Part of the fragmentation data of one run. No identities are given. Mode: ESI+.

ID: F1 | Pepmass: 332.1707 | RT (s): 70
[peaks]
243.117 ... 14
217.100 ... 18
203.083 ... 9
201.068 ... 9
199.159 ... 15
198.057 ... 8
197.109 ... 19
187.123 ... 14
185.071 ... 10
175.085 ... 10
173.070 ... 52
169.111 ... 8
169.076 ... 7
155.058 ... 24
152.047 ... 13
144.040 ... 8
142.099 ... 7
134.056 ... 9
132.076 ... 23
130.061 ... 32
127.061 ... 7
116.043 ... 7
112.048 ... 9
102.027 ... 58
86.066 ... 100
84.014 ... 24
74.028 ... 7
70.032 ... 9

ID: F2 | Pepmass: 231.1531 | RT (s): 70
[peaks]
172.996 ... 4
170.040 ... 4
145.048 ... 5
136.968 ... 5
132.076 ... 14
120.053 ... 14
116.044 ... 70
111.064 ... 4
110.044 ... 4
107.059 ... 6
86.065 ... 30
84.051 ... 7
72.049 ... 100
71.037 ... 6
70.032 ... 31

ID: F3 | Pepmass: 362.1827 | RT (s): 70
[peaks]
249.092 ... 24
247.113 ... 6
233.131 ... 11
231.079 ... 12
215.122 ... 11
213.068 ... 6
203.085 ... 17
199.163 ... 14
197.108 ... 5
187.121 ... 10
185.071 ... 20
184.040 ... 5
183.090 ... 5
169.111 ... 5
168.044 ... 5
167.060 ... 10
162.054 ... 48
158.059 ... 19
144.042 ... 32
141.045 ... 5
140.047 ... 46
132.076 ... 11
120.054 ... 11
102.026 ... 13
87.069 ... 5
86.066 ... 100
84.014 ... 8
74.027 ... 13

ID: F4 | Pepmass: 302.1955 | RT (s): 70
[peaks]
229.138 ... 9
213.140 ... 5
201.102 ... 11
190.107 ... 4
189.101 ... 15
187.123 ... 10
187.087 ... 19
185.144 ... 29
169.112 ... 4
157.109 ... 17
155.064 ... 5
145.073 ... 15
143.096 ... 5
132.076 ... 8
129.078 ... 5
127.061 ... 7
120.052 ... 4
116.044 ... 80
110.030 ... 4
101.043 ... 9
100.047 ... 7
87.068 ... 6
86.066 ... 100
84.050 ... 5
84.013 ... 5
74.028 ... 5
72.048 ... 16
70.033 ... 17

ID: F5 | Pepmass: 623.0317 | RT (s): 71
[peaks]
623.032 ... 100
558.014 ... 23
541.008 ... 8
540.004 ... 81
477.984 ... 30
475.988 ... 16
457.980 ... 5
455.980 ... 13
415.965 ... 9
413.970 ... 8
393.962 ... 15
351.949 ... 7
331.942 ... 7
289.931 ... 4

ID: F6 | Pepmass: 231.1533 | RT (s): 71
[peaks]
132.076 ... 9
116.044 ... 12
86.066 ... 21
73.051 ... 6
72.048 ... 100
70.032 ... 5

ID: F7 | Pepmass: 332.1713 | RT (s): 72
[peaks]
243.117 ... 27
217.102 ... 16
215.087 ... 8
203.084 ... 9
201.068 ... 15
199.160 ... 22
198.057 ... 20
197.108 ... 37
187.124 ... 12
185.072 ... 7
175.087 ... 12
174.073 ... 10
173.070 ... 100
157.076 ... 9
155.059 ... 31
152.047 ... 20
134.058 ... 11
132.077 ... 38
130.061 ... 37
128.045 ... 11
127.062 ... 13
116.043 ... 21
112.048 ... 9
110.033 ... 9
102.026 ... 87
86.066 ... 72
84.014 ... 21
70.033 ... 8

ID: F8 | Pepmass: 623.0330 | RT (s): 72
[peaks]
623.033 ... 100
558.013 ... 24
541.005 ... 7
540.003 ... 80
477.984 ... 30
475.989 ... 19
457.979 ... 8
455.983 ... 15
415.964 ... 13
413.969 ... 10
393.964 ... 17
373.953 ... 4
351.950 ... 5
331.944 ... 7
289.931 ... 4

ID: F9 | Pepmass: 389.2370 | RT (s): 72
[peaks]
389.241 ... 38
372.216 ... 8
259.076 ... 13
244.117 ... 7
243.116 ... 17
231.083 ... 17
227.096 ... 13
226.098 ... 16
213.068 ... 16
209.074 ... 20
199.099 ... 12
197.109 ... 14
195.056 ... 16
187.086 ... 7
184.089 ... 13
181.039 ... 8
168.044 ... 8
167.060 ... 24
162.052 ... 7
157.073 ... 9
146.094 ... 15
144.040 ... 8
132.076 ... 24
129.076 ... 100
102.027 ... 39
86.066 ... 48
84.050 ... 15
84.014 ... 24

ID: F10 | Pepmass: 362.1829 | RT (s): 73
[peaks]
249.093 ... 43
233.130 ... 11
231.082 ... 17
215.122 ... 9
203.087 ... 21
199.161 ... 10
189.068 ... 10
187.123 ... 15
185.070 ... 12
184.037 ... 8
173.107 ... 32
167.060 ... 11
162.053 ... 70
161.070 ... 14
158.058 ... 16
148.036 ... 28
144.041 ... 88
142.099 ... 12
141.046 ... 8
140.047 ... 35
133.037 ... 10
132.077 ... 23
120.053 ... 10
102.026 ... 11
87.071 ... 12
86.066 ... 100
84.013 ... 14
74.028 ... 9

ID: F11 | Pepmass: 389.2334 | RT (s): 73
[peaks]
259.075 ... 16
244.117 ... 13
243.118 ... 30
241.064 ... 14
231.081 ... 41
227.094 ... 15
226.101 ... 28
215.120 ... 10
213.068 ... 30
209.073 ... 31
200.122 ... 10
197.108 ... 23
195.057 ... 31
185.145 ... 10
184.088 ... 17
168.043 ... 14
167.059 ... 63
148.037 ... 14
146.095 ... 18
144.041 ... 13
132.077 ... 33
129.077 ... 100
129.042 ... 12
102.026 ... 65
86.066 ... 50
84.050 ... 26
84.014 ... 37
72.048 ... 13

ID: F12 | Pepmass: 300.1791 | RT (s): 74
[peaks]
257.056 ... 5
244.149 ... 6
229.137 ... 31
223.098 ... 6
202.106 ... 8
201.104 ... 87
187.085 ... 16
175.079 ... 6
172.958 ... 8
169.112 ... 8
157.110 ... 24
155.059 ... 12
145.075 ... 6
141.078 ... 10
135.053 ... 6
129.076 ... 11
127.061 ... 9
120.055 ... 17
116.044 ... 100
115.060 ... 5
110.040 ... 6
98.948 ... 6
97.035 ... 7
86.065 ... 44
84.929 ... 6
84.051 ... 17
72.048 ... 23
70.032 ... 50

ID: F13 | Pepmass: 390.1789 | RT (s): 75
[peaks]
259.076 ... 34
243.118 ... 67
241.065 ... 35
231.080 ... 82
226.101 ... 15
213.068 ... 68
209.073 ... 17
200.121 ... 18
197.108 ... 59
196.059 ... 13
195.056 ... 67
186.057 ... 19
184.086 ... 17
183.093 ... 18
168.044 ... 27
167.058 ... 65
161.070 ... 14
155.094 ... 17
148.037 ... 15
146.094 ... 15
144.041 ... 54
132.077 ... 59
129.077 ... 98
129.039 ... 19
102.027 ... 92
86.066 ... 100
84.050 ... 25
84.014 ... 71

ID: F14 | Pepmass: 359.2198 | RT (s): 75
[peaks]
249.093 ... 8
246.130 ... 15
229.102 ... 9
215.121 ... 6
203.087 ... 9
199.161 ... 53
197.109 ... 6
185.146 ... 18
173.106 ... 24
162.054 ... 18
161.071 ... 15
159.052 ... 6
158.059 ... 5
155.059 ... 5
148.036 ... 5
144.041 ... 47
140.047 ... 7
133.036 ... 33
132.076 ... 9
129.076 ... 6
116.046 ... 8
102.026 ... 8
101.043 ... 6
87.070 ... 6
86.066 ... 100
84.013 ... 10
74.027 ... 7
72.046 ... 5

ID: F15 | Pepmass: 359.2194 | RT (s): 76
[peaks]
246.129 ... 10
243.119 ... 5
231.082 ... 6
229.100 ... 6
227.159 ... 5
215.120 ... 4
203.085 ... 11
199.161 ... 38
197.108 ... 8
189.106 ... 5
185.145 ... 12
185.072 ... 6
173.106 ... 23
162.054 ... 9
161.069 ... 12
158.059 ... 6
147.053 ... 6
144.041 ... 37
140.048 ... 8
133.036 ... 38
132.077 ... 7
129.078 ... 7
102.027 ... 4
87.070 ... 8
86.066 ... 100
84.014 ... 9
72.050 ... 6
70.032 ... 6

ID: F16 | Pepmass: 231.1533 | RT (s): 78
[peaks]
211.104 ... 5
132.075 ... 9
129.079 ... 5
116.043 ... 11
113.078 ... 4
86.066 ... 23
84.051 ... 6
73.051 ... 4
72.048 ... 100
70.033 ... 4

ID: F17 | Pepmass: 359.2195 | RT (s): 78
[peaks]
249.092 ... 6
246.130 ... 12
243.118 ... 11
231.084 ... 7
229.102 ... 10
215.120 ... 6
203.085 ... 16
199.161 ... 33
197.107 ... 6
185.144 ... 15
173.107 ... 15
169.110 ... 6
169.088 ... 6
168.043 ... 7
161.071 ... 9
159.055 ... 6
147.053 ... 21
144.041 ... 38
140.046 ... 17
133.036 ... 31
132.076 ... 10
129.077 ... 8
116.043 ... 6
102.027 ... 12
101.042 ... 6
87.071 ... 7
86.066 ... 100
84.014 ... 10

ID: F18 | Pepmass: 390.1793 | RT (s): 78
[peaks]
277.094 ... 25
259.078 ... 27
244.119 ... 11
243.117 ... 58
241.065 ... 16
231.081 ... 62
215.121 ... 13
213.070 ... 32
200.119 ... 45
198.109 ... 10
197.109 ... 40
195.058 ... 41
183.091 ... 22
168.043 ... 16
167.060 ... 67
162.054 ... 26
161.070 ... 21
155.095 ... 23
148.036 ... 10
144.040 ... 100
141.077 ... 29
132.076 ... 41
129.076 ... 31
129.039 ... 32
116.044 ... 13
102.026 ... 77
86.065 ... 99
84.013 ... 65

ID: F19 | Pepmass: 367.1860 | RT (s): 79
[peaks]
367.186 ... 100
365.092 ... 3
350.161 ... 3
337.196 ... 4
306.124 ... 2
297.146 ... 2
268.110 ... 2
244.070 ... 2
203.032 ... 2
200.085 ... 3
193.040 ... 3
187.086 ... 4
183.055 ... 5
182.060 ... 2
166.063 ... 2
166.027 ... 3
165.034 ... 2
155.059 ... 2
152.049 ... 2
136.049 ... 5
130.025 ... 2
129.079 ... 7
120.054 ... 12
110.043 ... 8
86.066 ... 3
84.051 ... 4
84.015 ... 2
70.034 ... 2

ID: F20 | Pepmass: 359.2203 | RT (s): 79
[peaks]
249.092 ... 8
243.117 ... 14
227.086 ... 7
215.118 ... 10
203.085 ... 21
199.160 ... 9
185.144 ... 17
183.095 ... 8
173.108 ... 23
169.087 ... 17
162.052 ... 10
161.068 ... 14
158.058 ... 8
147.052 ... 28
144.041 ... 52
140.048 ... 20
133.035 ... 18
130.024 ... 9
129.077 ... 23
116.044 ... 14
112.058 ... 10
102.027 ... 26
87.024 ... 12
86.066 ... 100
84.049 ... 15
84.014 ... 16
72.048 ... 13
70.033 ... 20

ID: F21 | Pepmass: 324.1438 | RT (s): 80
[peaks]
253.102 ... 8
235.090 ... 3
207.095 ... 12
177.065 ... 8
172.055 ... 4
166.064 ... 26
164.048 ... 12
162.068 ... 7
159.054 ... 4
136.052 ... 5
131.055 ... 8
121.059 ... 7
120.054 ... 100
103.027 ... 3

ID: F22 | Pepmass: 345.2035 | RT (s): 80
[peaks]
257.168 ... 9
233.095 ... 17
229.101 ... 7
228.117 ... 11
215.087 ... 5
200.119 ... 5
198.055 ... 6
183.093 ... 16
173.106 ... 21
162.053 ... 47
161.070 ... 31
157.109 ... 23
155.091 ... 5
152.048 ... 5
148.039 ... 5
145.045 ... 9
144.041 ... 100
140.045 ... 5
130.080 ... 9
129.077 ... 100
128.080 ... 7
126.027 ... 5
117.076 ... 6
102.027 ... 14
86.066 ... 55
84.049 ... 19
84.013 ... 19
72.048 ... 7

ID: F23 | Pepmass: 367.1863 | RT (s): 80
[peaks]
367.186 ... 100
365.094 ... 8
337.194 ... 7
319.183 ... 7
296.149 ... 5
223.088 ... 4
209.118 ... 10
201.066 ... 10
200.084 ... 9
187.088 ... 6
183.054 ... 6
166.077 ... 7
166.038 ... 7
165.080 ... 24
165.033 ... 5
147.051 ... 5
136.050 ... 14
131.024 ... 8
130.024 ... 4
129.077 ... 25
129.042 ... 4
124.011 ... 5
121.059 ... 6
120.054 ... 70
110.041 ... 14
86.064 ... 5
84.049 ... 11
84.013 ... 6

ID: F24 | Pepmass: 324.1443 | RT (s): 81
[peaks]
253.100 ... 8
207.094 ... 9
189.084 ... 3
177.067 ... 7
172.051 ... 4
167.067 ... 4
166.064 ... 22
165.053 ... 3
164.048 ... 22
162.067 ... 5
162.033 ... 4
159.058 ... 3
146.036 ... 4
131.056 ... 9
129.076 ... 5
121.057 ... 8
120.054 ... 100
103.026 ... 4

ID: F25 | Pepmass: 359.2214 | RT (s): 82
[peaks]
342.201 ... 10
249.090 ... 16
229.137 ... 11
227.084 ... 11
215.122 ... 16
185.144 ... 27
183.091 ... 13
173.107 ... 50
169.085 ... 13
162.053 ... 41
161.070 ... 21
154.077 ... 9
147.053 ... 54
144.041 ... 93
140.048 ... 10
133.034 ... 12
130.024 ... 16
129.076 ... 27
129.043 ... 8
116.044 ... 28
115.061 ... 10
112.059 ... 15
102.026 ... 31
86.066 ... 100
84.049 ... 13
84.013 ... 18
72.048 ... 15
70.032 ... 9

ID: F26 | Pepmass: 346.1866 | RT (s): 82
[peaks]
234.102 ... 4
233.095 ... 32
229.097 ... 8
228.116 ... 11
215.084 ... 7
189.068 ... 8
185.107 ... 5
183.092 ... 6
173.106 ... 20
173.069 ... 4
163.057 ... 7
162.054 ... 100
161.070 ... 9
159.090 ... 6
157.110 ... 22
154.029 ... 6
144.041 ... 92
132.076 ... 11
129.077 ... 19
128.080 ... 6
126.029 ... 8
116.043 ... 7
102.027 ... 10
87.069 ... 5
86.066 ... 54
84.049 ... 7
84.013 ... 17
72.048 ... 4

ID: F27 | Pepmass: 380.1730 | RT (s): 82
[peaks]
353.172 ... 14
296.143 ... 3
247.127 ... 4
233.098 ... 5
220.135 ... 5
219.131 ... 25
196.044 ... 3
169.113 ... 6
121.057 ... 17
120.054 ... 100
110.043 ... 5
72.049 ... 7

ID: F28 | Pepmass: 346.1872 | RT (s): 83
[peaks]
233.098 ... 23
228.116 ... 10
215.088 ... 4
211.088 ... 4
198.055 ... 7
189.066 ... 9
185.106 ... 6
183.091 ... 5
173.107 ... 9
173.070 ... 6
171.056 ... 9
163.058 ... 7
162.053 ... 100
161.069 ... 12
157.111 ... 27
154.025 ... 4
144.041 ... 87
132.076 ... 14
129.077 ... 13
127.060 ... 3
126.028 ... 5
118.060 ... 5
102.027 ... 17
87.068 ... 4
86.066 ... 57
84.050 ... 7
84.014 ... 23
72.048 ... 7

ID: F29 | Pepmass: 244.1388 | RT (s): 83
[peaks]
185.060 ... 9
176.979 ... 3
144.078 ... 13
129.077 ... 14
120.054 ... 14
84.998 ... 100
84.050 ... 18
83.017 ... 3
70.033 ... 3

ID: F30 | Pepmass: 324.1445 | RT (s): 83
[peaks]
253.102 ... 4
207.094 ... 7
189.078 ... 3
177.065 ... 3
172.051 ... 3
166.064 ... 36
165.049 ... 8
164.047 ... 50
162.070 ... 6
162.032 ... 8
159.055 ... 4
149.039 ... 3
146.036 ... 8
131.056 ... 21
129.076 ... 6
121.058 ... 8
120.054 ... 100
118.038 ... 6
103.026 ... 5
84.050 ... 3

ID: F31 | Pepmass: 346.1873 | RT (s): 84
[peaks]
233.097 ... 18
228.115 ... 7
215.085 ... 6
198.059 ... 5
189.067 ... 5
185.108 ... 4
173.108 ... 5
162.054 ... 83
161.069 ... 21
157.111 ... 28
145.046 ... 7
144.041 ... 100
132.077 ... 6
129.078 ... 7
126.029 ... 8
116.043 ... 8
102.027 ... 11
86.066 ... 49
84.051 ... 3
84.014 ... 22
72.049 ... 6

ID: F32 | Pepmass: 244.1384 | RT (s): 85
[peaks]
187.055 ... 4
186.067 ... 5
185.060 ... 13
144.078 ... 13
130.056 ... 3
129.079 ... 9
120.053 ... 9
101.032 ... 4
86.066 ... 4
86.000 ... 5
84.998 ... 100
84.050 ... 14
84.020 ... 4
83.018 ... 20
72.048 ... 3
70.034 ... 4

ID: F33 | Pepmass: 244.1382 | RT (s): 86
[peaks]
244.138 ... 7
185.059 ... 12
144.079 ... 6
101.031 ... 4
84.998 ... 100
84.050 ... 11
83.019 ... 22

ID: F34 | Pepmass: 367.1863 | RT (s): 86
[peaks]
367.186 ... 100
365.100 ... 3
277.104 ... 3
276.119 ... 6
249.113 ... 4
235.096 ... 2
207.060 ... 3
201.064 ... 3
200.083 ... 7
183.054 ... 10
169.076 ... 2
167.065 ... 3
166.061 ... 6
166.028 ... 12
156.052 ... 2
138.033 ... 4
137.055 ... 3
136.049 ... 15
136.018 ... 4
129.076 ... 4
127.060 ... 3
121.058 ... 4
120.055 ... 19
110.041 ... 7
89.040 ... 6
86.067 ... 5
84.049 ... 3
84.015 ... 6

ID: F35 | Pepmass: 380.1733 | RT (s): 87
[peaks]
281.098 ... 4
264.128 ... 4
235.093 ... 5
219.132 ... 12
189.067 ... 5
171.056 ... 6
166.063 ... 6
144.041 ... 4
129.077 ... 7
121.057 ... 7
120.054 ... 100
110.044 ... 3
86.065 ... 5
84.050 ... 8
72.049 ... 12

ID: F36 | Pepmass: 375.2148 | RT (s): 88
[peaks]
373.246 ... 14
245.096 ... 11
244.112 ... 25
227.084 ... 14
226.103 ... 9
202.107 ... 11
201.104 ... 38
200.119 ... 12
199.161 ... 16
187.124 ... 40
183.099 ... 16
166.064 ... 10
161.070 ... 24
156.079 ... 19
155.095 ... 11
147.053 ... 37
144.041 ... 63
143.094 ... 11
141.077 ... 24
134.056 ... 10
131.091 ... 18
130.025 ... 48
129.078 ... 12
112.060 ... 8
102.026 ... 9
88.009 ... 12
86.066 ... 100
84.014 ... 15

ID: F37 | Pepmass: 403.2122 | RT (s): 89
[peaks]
401.205 ... 33
386.233 ... 14
385.238 ... 11
338.157 ... 20
272.111 ... 28
242.136 ... 15
240.118 ... 26
225.104 ... 20
222.103 ... 13
219.028 ... 11
215.119 ... 31
213.118 ... 11
197.108 ... 13
195.094 ... 12
185.142 ... 11
171.091 ... 12
161.070 ... 53
146.093 ... 13
144.041 ... 100
131.092 ... 26
129.076 ... 77
129.040 ... 25
112.058 ... 12
102.027 ... 16
101.041 ... 12
86.066 ... 48
84.050 ... 22
84.014 ... 42

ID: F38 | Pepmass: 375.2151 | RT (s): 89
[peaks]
263.108 ... 9
245.101 ... 12
244.113 ... 22
242.134 ... 8
227.086 ... 23
201.105 ... 44
200.123 ... 14
199.161 ... 9
187.124 ... 21
183.093 ... 16
166.065 ... 14
162.054 ... 9
161.071 ... 24
156.077 ... 19
155.095 ... 10
148.038 ... 8
147.052 ... 29
144.042 ... 38
143.094 ... 8
141.078 ... 27
134.057 ... 23
130.025 ... 41
129.075 ... 12
101.042 ... 19
88.008 ... 9
86.066 ... 100
84.014 ... 21
70.032 ... 10

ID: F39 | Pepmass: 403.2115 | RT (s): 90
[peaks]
401.209 ... 17
386.228 ... 11
332.117 ... 13
273.098 ... 13
272.112 ... 10
255.082 ... 13
242.132 ... 10
240.120 ... 24
222.104 ... 10
215.124 ... 13
213.115 ... 13
208.077 ... 11
197.109 ... 9
187.120 ... 9
173.069 ... 9
171.093 ... 10
162.054 ... 17
161.070 ... 18
144.041 ... 60
143.094 ... 9
132.077 ... 12
131.093 ... 21
130.077 ... 11
129.076 ... 100
129.039 ... 10
86.066 ... 50
84.051 ... 16
84.013 ... 9

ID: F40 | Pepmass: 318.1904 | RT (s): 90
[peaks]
229.139 ... 12
221.073 ... 12
219.118 ... 31
205.098 ... 15
203.091 ... 10
201.103 ... 11
187.088 ... 44
185.071 ... 7
176.067 ... 7
175.066 ... 14
174.109 ... 8
173.106 ... 50
158.039 ... 16
157.111 ... 25
157.071 ... 7
155.096 ... 14
144.041 ... 42
143.093 ... 19
134.055 ... 100
128.081 ... 17
120.054 ... 20
118.057 ... 8
116.043 ... 45
98.030 ... 7
86.066 ... 75
74.028 ... 15
72.049 ... 12
70.033 ... 12

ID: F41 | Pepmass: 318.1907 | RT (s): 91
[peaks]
229.140 ... 13
221.075 ... 18
219.118 ... 18
205.098 ... 14
201.105 ... 17
187.087 ... 54
185.073 ... 7
175.064 ... 26
174.109 ... 8
173.107 ... 50
157.110 ... 39
156.049 ... 8
155.097 ... 8
144.041 ... 72
143.094 ... 12
138.068 ... 7
134.056 ... 77
129.076 ... 15
128.082 ... 15
120.054 ... 34
118.059 ... 7
116.043 ... 33
115.057 ... 8
86.066 ... 100
84.014 ... 12
74.029 ... 10
72.047 ... 21
70.032 ... 13

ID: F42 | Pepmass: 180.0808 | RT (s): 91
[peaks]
121.058 ... 6
121.037 ... 6
120.054 ... 100
104.030 ... 4
103.026 ... 34
95.019 ... 4
93.040 ... 8
91.025 ... 8
84.050 ... 27
77.007 ... 4
72.048 ... 5

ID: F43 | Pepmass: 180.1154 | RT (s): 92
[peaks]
130.061 ... 3
129.076 ... 5
121.058 ... 5
121.038 ... 6
120.054 ... 100
103.026 ... 29
93.040 ... 5
91.024 ... 7
84.050 ... 78
72.048 ... 15

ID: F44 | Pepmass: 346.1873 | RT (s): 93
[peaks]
247.111 ... 5
233.130 ... 4
233.098 ... 5
230.102 ... 10
229.101 ... 73
202.104 ... 5
201.103 ... 66
199.162 ... 31
185.107 ... 4
184.093 ... 7
183.093 ... 82
173.105 ... 7
173.068 ... 6
162.053 ... 30
157.111 ... 7
156.079 ... 6
155.096 ... 5
144.040 ... 14
134.056 ... 6
129.076 ... 8
120.053 ... 20
118.059 ... 29
102.026 ... 26
87.069 ... 8
86.067 ... 100
85.017 ... 4
84.013 ... 18
72.048 ... 33

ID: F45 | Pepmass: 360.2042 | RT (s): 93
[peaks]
260.182 ... 17
247.112 ... 14
243.157 ... 7
200.120 ... 7
199.161 ... 38
197.108 ... 7
188.129 ... 6
187.124 ... 54
183.095 ... 5
181.075 ... 10
171.127 ... 8
169.111 ... 5
162.054 ... 8
155.095 ... 7
147.052 ... 8
143.093 ... 9
142.096 ... 24
141.078 ... 8
134.056 ... 7
130.079 ... 9
129.076 ... 57
102.025 ... 13
101.043 ... 7
87.069 ... 8
86.066 ... 100
84.050 ... 18
72.048 ... 10
70.033 ... 6

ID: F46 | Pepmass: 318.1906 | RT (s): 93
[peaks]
229.085 ... 5
221.072 ... 8
219.114 ... 11
201.102 ... 7
187.086 ... 20
185.069 ... 5
175.065 ... 19
173.106 ... 24
158.035 ... 15
157.111 ... 12
157.080 ... 5
155.096 ... 5
144.040 ... 24
143.093 ... 40
138.068 ... 5
134.057 ... 42
132.014 ... 5
129.076 ... 9
128.079 ... 12
120.053 ... 25
118.062 ... 5
116.043 ... 28
102.027 ... 12
87.069 ... 6
86.066 ... 100
74.033 ... 5
72.048 ... 20
70.033 ... 5

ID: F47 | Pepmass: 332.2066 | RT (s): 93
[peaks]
231.115 ... 6
201.100 ... 4
199.161 ... 7
185.145 ... 8
184.042 ... 7
173.106 ... 20
159.054 ... 6
157.110 ... 36
148.037 ... 7
144.042 ... 11
143.095 ... 7
138.067 ... 4
134.054 ... 5
132.079 ... 4
130.061 ... 4
129.075 ... 7
128.079 ... 4
124.012 ... 13
120.054 ... 4
102.027 ... 9
99.024 ... 4
87.069 ... 8
87.025 ... 5
86.066 ... 100
84.050 ... 5
84.015 ... 7
72.048 ... 6
70.032 ... 5

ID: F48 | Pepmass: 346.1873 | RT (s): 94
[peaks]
233.132 ... 6
233.095 ... 9
229.101 ... 24
201.104 ... 27
199.161 ... 35
198.055 ... 3
185.071 ... 3
183.092 ... 29
162.053 ... 32
157.108 ... 5
156.077 ... 4
144.042 ... 26
142.098 ... 3
134.056 ... 5
129.076 ... 5
120.054 ... 8
118.059 ... 12
110.044 ... 4
102.027 ... 20
86.066 ... 100
84.014 ... 9
74.028 ... 5
72.048 ... 19
70.032 ... 3

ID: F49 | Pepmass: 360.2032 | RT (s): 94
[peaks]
261.128 ... 7
260.184 ... 9
259.117 ... 6
247.112 ... 6
200.163 ... 6
200.121 ... 13
199.162 ... 54
197.110 ... 6
187.124 ... 58
183.092 ... 8
171.126 ... 23
166.065 ... 6
162.054 ... 28
157.077 ... 5
155.095 ... 6
144.040 ... 11
143.094 ... 9
142.097 ... 11
141.078 ... 6
129.077 ... 50
102.024 ... 6
101.041 ... 14
87.070 ... 8
86.066 ... 100
84.049 ... 14
84.013 ... 5
74.027 ... 5
72.049 ... 15

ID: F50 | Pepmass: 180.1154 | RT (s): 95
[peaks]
140.932 ... 5
131.985 ... 5
130.058 ... 7
129.075 ... 13
121.061 ... 6
120.054 ... 75
108.018 ... 10
103.025 ... 15
86.067 ... 6
84.050 ... 100
72.050 ... 11

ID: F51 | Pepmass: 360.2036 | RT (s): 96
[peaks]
261.131 ... 9
260.179 ... 4
259.114 ... 9
247.113 ... 8
229.142 ... 5
201.102 ... 4
200.119 ... 6
199.160 ... 45
199.125 ... 4
197.108 ... 4
187.123 ... 26
184.079 ... 4
171.127 ... 37
162.053 ... 41
144.078 ... 5
144.040 ... 31
142.099 ... 8
141.077 ... 5
129.076 ... 26
112.060 ... 4
102.026 ... 9
101.042 ... 5
87.071 ... 4
86.066 ... 100
84.050 ... 15
84.013 ... 7
72.048 ... 21
70.032 ... 5

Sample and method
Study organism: Several mushrooms species
Mass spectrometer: impact HD
This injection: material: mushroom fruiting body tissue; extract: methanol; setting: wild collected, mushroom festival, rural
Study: Mount Pisgah Mushrooms 2019 Samples
